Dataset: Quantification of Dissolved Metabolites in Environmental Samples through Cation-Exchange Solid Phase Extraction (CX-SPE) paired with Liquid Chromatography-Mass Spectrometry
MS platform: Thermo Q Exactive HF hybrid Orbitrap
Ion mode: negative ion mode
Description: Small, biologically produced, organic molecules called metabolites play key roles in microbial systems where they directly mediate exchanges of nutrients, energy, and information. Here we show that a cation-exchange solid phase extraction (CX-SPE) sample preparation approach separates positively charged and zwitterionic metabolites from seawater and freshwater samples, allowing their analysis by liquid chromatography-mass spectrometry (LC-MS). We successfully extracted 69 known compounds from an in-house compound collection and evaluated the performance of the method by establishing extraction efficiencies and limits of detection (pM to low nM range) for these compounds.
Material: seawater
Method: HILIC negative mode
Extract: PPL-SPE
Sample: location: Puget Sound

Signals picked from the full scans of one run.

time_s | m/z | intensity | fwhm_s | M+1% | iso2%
571 | 122.035 | 2.9e5 | 8 | - | -
584 | 61.987 | 2.1e6 | 31 | - | -
590 | 91.029 | 1.1e6 | 19 | - | -
590 | 121.051 | 7.3e5 | 17 | 5 | -
590 | 82.040 | 6.5e5 | 93 | - | -
590 | 92.024 | 6.5e5 | 8 | - | -
590 | 131.035 | 5.6e5 | 8 | - | -
590 | 136.051 | 5.6e5 | 12 | - | -
590 | 82.029 | 5.0e5 | 11 | - | -
590 | 122.035 | 4.4e5 | 4 | - | -
590 | 81.045 | 4.4e5 | 93 | - | -
590 | 66.009 | 3.9e5 | 8 | - | -
593 | 61.987 | 1.9e6 | 8 | - | -
601 | 173.081 | 7.1e5 | 8 | 8 | -
607 | 206.047 | 3.5e5 | 91 | - | -
608 | 61.987 | 1.9e6 | 20 | - | -
608 | 128.032 | 1.8e6 | 12 | 2 | 4
608 | 80.964 | 7.1e5 | 55 | - | -
613 | 61.996 | 3.1e5 | 41 | - | -
615 | 201.077 | 3.7e5 | 16 | 14 | -
621 | 61.017 | 3.2e5 | 14 | - | -
622 | 61.001 | 4.6e5 | 19 | - | -
622 | 77.968 | 3.2e5 | 621 | - | -
623 | 61.987 | 2.1e6 | 91 | - | -
623 | 78.966 | 2.8e5 | 188 | - | -
628 | 129.018 | 1.5e6 | 16 | 5 | -
629 | 85.028 | 4.3e5 | 19 | - | -
630 | 189.077 | 2.6e5 | 52 | - | -
635 | 122.035 | 2.9e5 | 25 | - | -
635 | 66.009 | 2.8e5 | 12 | - | -
644 | 195.051 | 3.2e5 | 21 | - | -
648 | 155.009 | 4.6e5 | 10 | - | -
651 | 115.003 | 4.5e5 | 18 | - | -
655 | 159.066 | 5.0e5 | 20 | 10 | -
655 | 100.985 | 4.0e5 | 117 | - | -
658 | 61.017 | 2.8e5 | 8 | - | -
659 | 76.969 | 4.5e6 | 652 | - | -
659 | 187.061 | 4.4e5 | 20 | 8 | -
660 | 174.954 | 3.6e5 | 184 | - | -
661 | 95.979 | 1.4e6 | 648 | - | -
671 | 94.980 | 2.7e7 | 663 | - | -
671 | 96.976 | 9.7e5 | 242 | - | -
671 | 173.957 | 5.2e5 | 192 | - | -
675 | 232.925 | 9.7e5 | 112 | - | -
679 | 173.045 | 3.6e5 | 46 | - | -
681 | 135.944 | 6.1e5 | 207 | - | -
686 | 351.042 | 1.7e6 | 23 | 12 | 2
688 | 165.019 | 3.5e6 | 20 | 8 | 1
688 | 121.029 | 1.2e6 | 20 | 9 | -
688 | 66.009 | 3.7e5 | 7 | - | -
696 | 80.964 | 7.9e5 | 56 | - | -
696 | 61.996 | 3.1e5 | 71 | - | -
700 | 100.985 | 4.4e5 | 118 | - | -
702 | 122.035 | 3.3e5 | 27 | - | -
702 | 66.009 | 3.2e5 | 13 | - | -
702 | 116.928 | 2.6e5 | 9 | - | -
705 | 161.045 | 1.1e6 | 19 | 7 | -
707 | 61.017 | 2.8e5 | 7 | - | -
711 | 96.976 | 9.4e5 | 76 | - | -
714 | 61.996 | 2.8e5 | 57 | - | -
721 | 154.947 | 2.4e6 | 191 | - | -
724 | 172.957 | 5.1e6 | 192 | 1 | -
731 | 61.987 | 1.9e6 | 150 | - | -
732 | 118.040 | 5.5e5 | 26 | 4 | -
732 | 130.040 | 5.2e5 | 58 | - | -
737 | 131.034 | 6.6e5 | 15 | - | -
742 | 147.029 | 7.6e5 | 34 | - | -
759 | 416.146 | 3.1e5 | 10 | - | -
760 | 353.150 | 4.5e6 | 10 | 1 | 2
760 | 352.147 | 5.7e5 | 10 | - | -
760 | 389.127 | 5.2e5 | 11 | - | -
760 | 375.132 | 3.2e5 | 10 | - | -
762 | 120.056 | 5.8e5 | 26 | - | -
762 | 105.045 | 5.0e5 | 29 | - | -
762 | 82.029 | 4.4e5 | 27 | - | -
763 | 121.043 | 6.7e6 | 12 | - | -
763 | 117.018 | 1.2e6 | 13 | 5 | -
763 | 77.053 | 5.7e5 | 12 | - | -
763 | 122.035 | 3.5e5 | 40 | - | -
765 | 171.016 | 7.3e5 | 12 | - | -
766 | 122.047 | 3.1e5 | 12 | - | -
773 | 122.035 | 3.6e5 | 9 | - | -
778 | 96.976 | 5.3e5 | 17 | - | -
779 | 66.009 | 4.1e5 | 10 | - | -
791 | 122.035 | 3.4e5 | 14 | - | -
795 | 103.003 | 3.4e5 | 16 | - | -
796 | 133.013 | 2.0e6 | 30 | - | -
796 | 122.967 | 3.1e5 | 302 | - | -
804 | 121.051 | 5.8e5 | 131 | - | -
804 | 120.056 | 5.4e5 | 51 | - | -
804 | 122.035 | 3.4e5 | 38 | - | -
818 | 105.045 | 4.1e5 | 9 | - | -
819 | 96.976 | 4.7e5 | 25 | - | -
825 | 228.932 | 3.8e5 | 184 | - | -
831 | 162.959 | 3.5e5 | 195 | - | -
849 | 122.035 | 3.9e5 | 20 | - | -
850 | 96.976 | 4.3e5 | 39 | - | -
879 | 122.035 | 4.3e5 | 17 | - | -
879 | 90.009 | 3.5e5 | 5 | - | -
879 | 288.950 | 2.7e5 | 18 | 13 | -
885 | 88.987 | 2.7e6 | 14 | 2 | -
885 | 158.934 | 2.8e5 | 59 | - | -
887 | 252.915 | 8.8e5 | 5 | - | -
889 | 61.017 | 3.4e5 | 6 | - | -
889 | 61.115 | 2.8e5 | 13 | - | -
891 | 122.035 | 4.2e5 | 21 | - | -
891 | 136.939 | 2.7e5 | 11 | - | -
892 | 96.959 | 1.8e8 | 10 | 0 | 5
892 | 194.927 | 3.2e7 | 10 | 0 | 9
892 | 61.995 | 5.9e6 | 26 | - | -
892 | 62.996 | 4.6e6 | 731 | - | -
892 | 118.941 | 4.1e6 | 13 | - | -
892 | 216.909 | 2.2e6 | 12 | - | -
892 | 97.958 | 1.5e6 | 10 | - | -
892 | 79.956 | 8.8e5 | 10 | - | -
892 | 61.001 | 7.6e5 | 12 | - | -
892 | 195.927 | 5.0e5 | 9 | - | -
892 | 97.963 | 3.0e5 | 10 | - | -
892 | 308.049 | 2.9e5 | 12 | - | -
894 | 66.009 | 5.3e5 | 7 | - | -
894 | 96.942 | 2.8e5 | 9 | - | -
896 | 174.937 | 1.5e6 | 12 | - | -
898 | 252.915 | 1.1e6 | 5 | - | -
899 | 270.926 | 2.7e5 | 6 | - | -
901 | 61.987 | 1.4e6 | 13 | - | -
907 | 122.035 | 2.6e5 | 7 | - | -
912 | 122.035 | 4.8e5 | 34 | 6 | -
913 | 120.056 | 5.8e5 | 73 | 9 | -
913 | 121.051 | 5.7e5 | 28 | - | -
913 | 82.040 | 4.9e5 | 28 | - | -
913 | 123.055 | 3.4e5 | 95 | - | -
916 | 172.957 | 1.2e6 | 104 | - | -
921 | 154.947 | 5.3e5 | 94 | - | -
934 | 189.040 | 3.3e5 | 10 | 10 | -
944 | 135.944 | 5.0e5 | 61 | - | -
946 | 175.024 | 3.2e5 | 11 | 10 | -
955 | 105.045 | 5.0e5 | 68 | - | -
955 | 122.035 | 4.5e5 | 29 | 8 | -
957 | 61.996 | 2.7e5 | 54 | - | -
970 | 116.928 | 2.6e6 | 29 | - | -
970 | 134.894 | 3.0e5 | 24 | - | -
970 | 117.928 | 2.9e5 | 25 | 10 | -
970 | 272.884 | 2.7e5 | 23 | - | -
971 | 194.906 | 1.5e6 | 25 | - | -
988 | 61.987 | 1.3e6 | 111 | - | -
988 | 100.985 | 4.4e5 | 190 | - | -
995 | 122.035 | 6.9e5 | 30 | - | -
995 | 120.056 | 6.5e5 | 19 | - | -
995 | 66.009 | 6.2e5 | 4 | - | -
995 | 82.040 | 6.0e5 | 89 | - | -
995 | 61.017 | 2.8e5 | 6 | - | -
1009 | 120.056 | 6.5e5 | 34 | - | -
1009 | 130.040 | 5.8e5 | 44 | - | -
1009 | 105.045 | 5.7e5 | 42 | - | -
1009 | 81.045 | 5.3e5 | 149 | - | -
1025 | 96.976 | 3.4e5 | 49 | - | -
1030 | 80.964 | 5.1e5 | 90 | - | -
1031 | 118.040 | 5.3e5 | 61 | - | -
1034 | 61.001 | 3.8e5 | 12 | - | -
1048 | 95.979 | 4.8e5 | 21 | - | -
1061 | 61.987 | 1.2e6 | 6 | - | -
1071 | 61.996 | 2.8e5 | 30 | - | -
1072 | 61.001 | 3.5e5 | 16 | - | -
1073 | 61.987 | 1.4e6 | 36 | - | -
1075 | 105.045 | 5.7e5 | 61 | - | -
1076 | 121.051 | 7.2e5 | 125 | - | -
1076 | 122.035 | 6.3e5 | 16 | - | -
1076 | 82.029 | 5.9e5 | 96 | - | -
1076 | 130.040 | 5.8e5 | 79 | - | -
1076 | 118.040 | 5.4e5 | 50 | - | -
1076 | 81.045 | 4.9e5 | 53 | - | -
1076 | 95.024 | 4.5e5 | 81 | - | -
1076 | 123.055 | 4.1e5 | 129 | - | -
1076 | 121.040 | 2.6e5 | 27 | - | -
1083 | 105.045 | 5.4e5 | 5 | - | -
1099 | 82.029 | 5.5e5 | 12 | - | -
1111 | 61.987 | 1.2e6 | 9 | - | -
1114 | 122.967 | 3.5e5 | 389 | - | -
1116 | 120.056 | 6.7e5 | 62 | - | -
1116 | 105.045 | 6.4e5 | 54 | - | -
1116 | 80.964 | 5.4e5 | 33 | - | -
1116 | 118.040 | 5.0e5 | 43 | - | -
1122 | 61.987 | 1.3e6 | 7 | - | -
1123 | 74.993 | 2.7e5 | 230 | - | -
1125 | 61.987 | 1.3e6 | 5 | - | -
1125 | 122.035 | 6.5e5 | 40 | - | -
1126 | 61.001 | 4.0e5 | 27 | - | -
1128 | 61.996 | 3.1e5 | 48 | - | -
1134 | 120.056 | 7.4e5 | 19 | - | -
1134 | 82.029 | 7.1e5 | 28 | - | -
1134 | 95.979 | 5.0e5 | 113 | - | -
1140 | 82.029 | 7.1e5 | 16 | - | -
1140 | 81.045 | 6.2e5 | 46 | - | -
1140 | 107.024 | 5.1e5 | 70 | 7 | -
1156 | 120.056 | 7.7e5 | 27 | - | -
1162 | 90.009 | 4.7e5 | 48 | - | -
1169 | 97.040 | 3.1e5 | 112 | - | -
1178 | 82.029 | 7.4e5 | 44 | 6 | -
1178 | 81.045 | 6.7e5 | 49 | - | -
1178 | 107.024 | 5.3e5 | 24 | - | -
1181 | 105.045 | 7.1e5 | 37 | - | -
1181 | 100.985 | 4.9e5 | 140 | - | -
1182 | 118.040 | 6.7e5 | 79 | - | -
1193 | 105.045 | 5.7e5 | 4 | - | -
1201 | 82.029 | 6.4e5 | 5 | - | -
1203 | 107.024 | 4.3e5 | 6 | - | -
1212 | 105.045 | 6.6e5 | 27 | - | -
1212 | 118.040 | 6.0e5 | 9 | - | -
1212 | 107.024 | 5.3e5 | 18 | - | -
1216 | 96.976 | 3.2e5 | 48 | - | -
1221 | 61.987 | 1.1e6 | 17 | - | -
1224 | 95.979 | 5.1e5 | 124 | - | -
1239 | 61.987 | 1.3e6 | 14 | - | -
1240 | 226.054 | 5.1e5 | 687 | - | -
1244 | 144.056 | 2.8e5 | 146 | - | -
1247 | 82.029 | 1.0e6 | 43 | - | -
1248 | 106.040 | 1.1e7 | 186 | 5 | 1
1248 | 145.051 | 1.6e6 | 101 | - | -
1248 | 105.045 | 9.0e5 | 70 | - | -
1248 | 81.045 | 8.9e5 | 78 | - | -
1248 | 82.040 | 7.9e5 | 182 | - | -
1248 | 118.040 | 7.6e5 | 77 | - | -
1248 | 107.024 | 6.9e5 | 31 | 6 | -
1248 | 157.051 | 6.7e5 | 162 | 10 | -
1248 | 121.040 | 5.3e5 | 71 | - | -
1248 | 147.067 | 4.7e5 | 137 | 8 | -
1248 | 186.078 | 4.2e5 | 101 | - | -
1248 | 135.944 | 4.2e5 | 193 | - | -
1248 | 137.035 | 3.7e5 | 64 | - | -
1248 | 173.046 | 3.1e5 | 100 | - | -
1248 | 146.072 | 2.9e5 | 137 | - | -
1249 | 132.056 | 2.0e6 | 187 | - | -
1249 | 171.067 | 6.5e5 | 162 | 9 | -
1249 | 175.062 | 6.0e5 | 101 | - | -
1249 | 202.073 | 3.1e5 | 72 | - | -
1249 | 152.046 | 2.7e5 | 73 | - | -
1250 | 61.996 | 3.6e5 | 130 | - | -
1253 | 74.993 | 3.2e5 | 167 | - | -
1254 | 61.987 | 1.3e6 | 17 | - | -
1255 | 61.001 | 4.0e5 | 35 | - | -
1257 | 107.024 | 6.2e5 | 21 | - | -
1258 | 146.035 | 2.8e5 | 100 | - | -
1259 | 96.976 | 3.3e5 | 29 | - | -
1264 | 96.976 | 3.1e5 | 29 | - | -
1267 | 82.029 | 8.2e5 | 12 | - | -
1270 | 61.987 | 1.3e6 | 7 | - | -
1277 | 156.012 | 8.6e6 | 728 | - | -
1277 | 80.964 | 5.9e5 | 155 | - | -
1277 | 162.959 | 5.3e5 | 315 | - | -
1280 | 157.015 | 5.4e5 | 687 | - | -
1280 | 158.008 | 3.9e5 | 558 | - | -
1282 | 228.932 | 4.6e5 | 336 | - | -
1283 | 61.987 | 1.3e6 | 18 | - | -
1284 | 107.035 | 4.0e6 | 101 | 5 | -
1284 | 109.040 | 3.6e6 | 103 | - | -
1284 | 148.051 | 1.3e6 | 103 | 8 | -
1284 | 136.051 | 1.2e6 | 103 | 8 | -
1284 | 120.056 | 1.0e6 | 124 | - | -
1284 | 81.045 | 8.2e5 | 9 | - | -
1284 | 82.040 | 7.7e5 | 39 | - | -
1284 | 110.035 | 6.5e5 | 103 | - | -
1284 | 123.055 | 6.3e5 | 155 | - | -
1284 | 124.051 | 5.9e5 | 101 | - | -
1284 | 159.067 | 5.9e5 | 106 | - | -
1284 | 108.019 | 5.5e5 | 71 | - | -
1284 | 187.062 | 3.9e5 | 86 | 10 | -
1284 | 138.066 | 3.8e5 | 101 | - | -
1284 | 111.019 | 3.8e5 | 73 | - | -
1284 | 111.055 | 3.7e5 | 100 | - | -
1284 | 172.062 | 3.0e5 | 101 | - | -
1284 | 166.062 | 2.8e5 | 85 | - | -
1284 | 113.035 | 2.7e5 | 73 | - | -
1285 | 83.024 | 3.4e6 | 172 | - | -
1285 | 91.029 | 2.0e6 | 163 | - | -
1285 | 68.013 | 1.5e6 | 60 | - | -
1285 | 122.035 | 1.3e6 | 85 | 6 | 4
1285 | 92.024 | 1.2e6 | 100 | 4 | 17
1285 | 131.035 | 1.1e6 | 85 | - | -
1285 | 121.051 | 1.0e6 | 163 | 7 | -
1285 | 163.062 | 1.0e6 | 101 | - | -
1285 | 134.035 | 1.0e6 | 132 | - | -
1285 | 82.029 | 9.5e5 | 16 | - | -
1285 | 130.040 | 8.3e5 | 142 | 11 | -
1285 | 66.009 | 8.1e5 | 16 | - | -
1285 | 107.024 | 7.3e5 | 18 | 7 | -
1285 | 95.024 | 7.3e5 | 72 | - | -
1285 | 90.009 | 6.3e5 | 71 | - | -
1285 | 162.067 | 5.2e5 | 71 | - | -
1285 | 125.035 | 5.2e5 | 59 | 5 | -
1285 | 98.024 | 4.9e5 | 141 | - | -
1285 | 189.078 | 4.7e5 | 101 | - | -
1285 | 97.040 | 4.3e5 | 87 | - | -
1285 | 93.008 | 4.3e5 | 67 | - | -
1285 | 119.024 | 4.2e5 | 59 | - | -
1285 | 160.051 | 3.8e5 | 71 | - | -
1285 | 177.078 | 3.8e5 | 101 | 10 | -
1285 | 161.046 | 3.6e5 | 71 | - | -
1285 | 164.046 | 3.2e5 | 59 | - | -
1285 | 116.024 | 3.1e5 | 71 | - | -
1285 | 133.040 | 3.0e5 | 106 | - | -
1285 | 190.073 | 2.8e5 | 101 | - | -
1286 | 133.051 | 6.2e5 | 162 | 10 | -
1286 | 149.046 | 5.0e5 | 100 | - | -
1287 | 150.067 | 7.3e5 | 103 | - | -
1287 | 86.024 | 6.3e5 | 188 | - | -
1287 | 100.985 | 5.1e5 | 70 | - | -
1287 | 94.992 | 5.0e5 | 235 | - | -
